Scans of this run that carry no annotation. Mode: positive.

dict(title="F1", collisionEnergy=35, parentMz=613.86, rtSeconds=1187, msms=[(307.38, 1089), (349.26, 499), (355.16, 2448), (389.01, 2305), (398.28, 1200), (421.83, 1193), (430.80, 1906), (431.66, 1473), (450.06, 1918), (455.39, 927), (484.05, 10000), (537.97, 1202), (542.99, 1201), (568.53, 3057), (569.40, 968), (595.16, 1055), (596.30, 3430)])

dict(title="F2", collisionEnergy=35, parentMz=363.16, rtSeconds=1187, msms=[(123.07, 425), (136.00, 556), (137.00, 165), (140.88, 138), (147.18, 172), (164.91, 2083), (165.89, 142), (182.06, 10000), (183.04, 1182), (194.92, 149), (223.07, 526), (231.12, 155), (233.63, 142), (256.85, 193), (266.16, 169), (272.88, 684), (273.87, 325), (285.11, 152), (291.10, 134), (298.86, 268), (300.86, 193), (302.84, 475), (314.81, 209), (317.14, 484), (326.82, 374), (334.95, 177), (345.04, 1802), (354.40, 425)])

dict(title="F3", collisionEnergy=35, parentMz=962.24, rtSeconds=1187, msms=[(824.77, 10000)])

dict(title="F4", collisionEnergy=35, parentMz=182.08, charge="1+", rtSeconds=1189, msms=[(135.95, 2598), (164.93, 10000)])

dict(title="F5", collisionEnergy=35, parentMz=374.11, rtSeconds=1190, msms=[(122.78, 118), (135.87, 263), (146.95, 214), (165.05, 1165), (182.04, 10000), (245.13, 139), (249.62, 111), (269.13, 186), (270.82, 108), (302.22, 101), (328.52, 444), (329.27, 180), (333.25, 149), (338.17, 258), (344.14, 169), (355.78, 342), (358.29, 111)])

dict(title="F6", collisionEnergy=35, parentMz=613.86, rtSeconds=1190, msms=[(281.26, 1516), (324.97, 2856), (338.10, 3447), (349.56, 2654), (355.03, 1724), (356.11, 2639), (389.14, 995), (413.99, 1744), (431.99, 2969), (445.50, 3076), (455.43, 2231), (468.12, 4673), (472.06, 1038), (484.11, 10000), (485.18, 1846), (486.20, 726), (519.52, 778), (523.04, 1556), (523.97, 2445), (534.07, 2480), (540.74, 1321), (565.75, 1372), (569.38, 881), (577.54, 1608), (578.26, 1221), (595.25, 2615), (595.99, 964), (597.42, 940)])

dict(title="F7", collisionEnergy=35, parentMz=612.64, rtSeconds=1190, msms=[(182.19, 3879), (300.27, 4233), (305.42, 2286), (365.23, 2700), (368.16, 853), (401.10, 1243), (409.26, 1175), (412.12, 1085), (421.06, 4602), (425.28, 620), (431.03, 10000), (432.22, 2883), (465.83, 3931), (480.33, 5068), (482.87, 2410), (484.30, 1707), (498.11, 3745), (513.99, 7729), (515.33, 3721), (538.20, 1633), (567.17, 9463), (593.96, 5591), (595.30, 5200), (596.39, 3542)])

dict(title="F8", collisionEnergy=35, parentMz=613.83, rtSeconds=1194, msms=[(284.21, 1373), (306.84, 1671), (327.36, 637), (353.38, 489), (355.23, 5806), (377.64, 1389), (384.94, 1620), (415.15, 2095), (421.15, 3027), (432.10, 4707), (433.08, 3440), (434.22, 1914), (450.14, 438), (452.05, 1863), (455.10, 1274), (468.18, 1326), (481.11, 736), (482.23, 1437), (484.29, 10000), (485.15, 651), (515.91, 797), (537.12, 1567), (569.60, 883), (595.29, 2898), (597.33, 2749)])

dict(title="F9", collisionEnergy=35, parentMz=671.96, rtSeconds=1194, msms=[(345.29, 5386), (353.22, 5791), (463.27, 4243), (478.89, 6167), (491.80, 6348), (519.06, 5312), (520.00, 3853), (567.14, 9062), (573.87, 5791), (651.98, 3528), (654.56, 10000)])

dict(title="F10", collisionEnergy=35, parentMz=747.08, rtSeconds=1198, msms=[(474.61, 7866), (564.92, 3914), (573.31, 9868), (616.29, 7046), (642.05, 6338), (649.01, 10000), (684.83, 7266)])

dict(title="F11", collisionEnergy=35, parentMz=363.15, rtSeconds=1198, msms=[(116.87, 200), (135.99, 153), (146.87, 418), (164.98, 970), (166.04, 216), (177.19, 177), (181.03, 321), (181.97, 10000), (183.05, 1367), (185.88, 205), (204.84, 282), (216.93, 223), (223.17, 614), (230.26, 158), (234.04, 248), (252.18, 181), (257.07, 172), (273.01, 161), (279.26, 154), (283.04, 181), (285.39, 358), (290.09, 204), (300.98, 304), (302.20, 137), (303.29, 268), (317.33, 554), (326.92, 298), (345.08, 2279)])

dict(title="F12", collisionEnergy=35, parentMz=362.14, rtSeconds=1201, msms=[(120.77, 139), (134.72, 102), (135.93, 362), (147.00, 107), (164.97, 1122), (182.01, 10000), (214.97, 143), (226.12, 110), (229.37, 116), (255.71, 144), (271.96, 108), (290.05, 167), (301.94, 123), (303.62, 134), (316.17, 723), (317.05, 230), (318.13, 329), (332.21, 124), (334.53, 301), (344.00, 1160), (345.01, 128), (355.62, 202)])

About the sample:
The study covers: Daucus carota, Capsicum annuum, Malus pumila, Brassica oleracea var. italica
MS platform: LTQ-FT (Thermo Fisher Scientific)
This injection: organism: Capsicum annuum; isolate: KDRI2022_SE62_KP008; tissue: fruit
Title: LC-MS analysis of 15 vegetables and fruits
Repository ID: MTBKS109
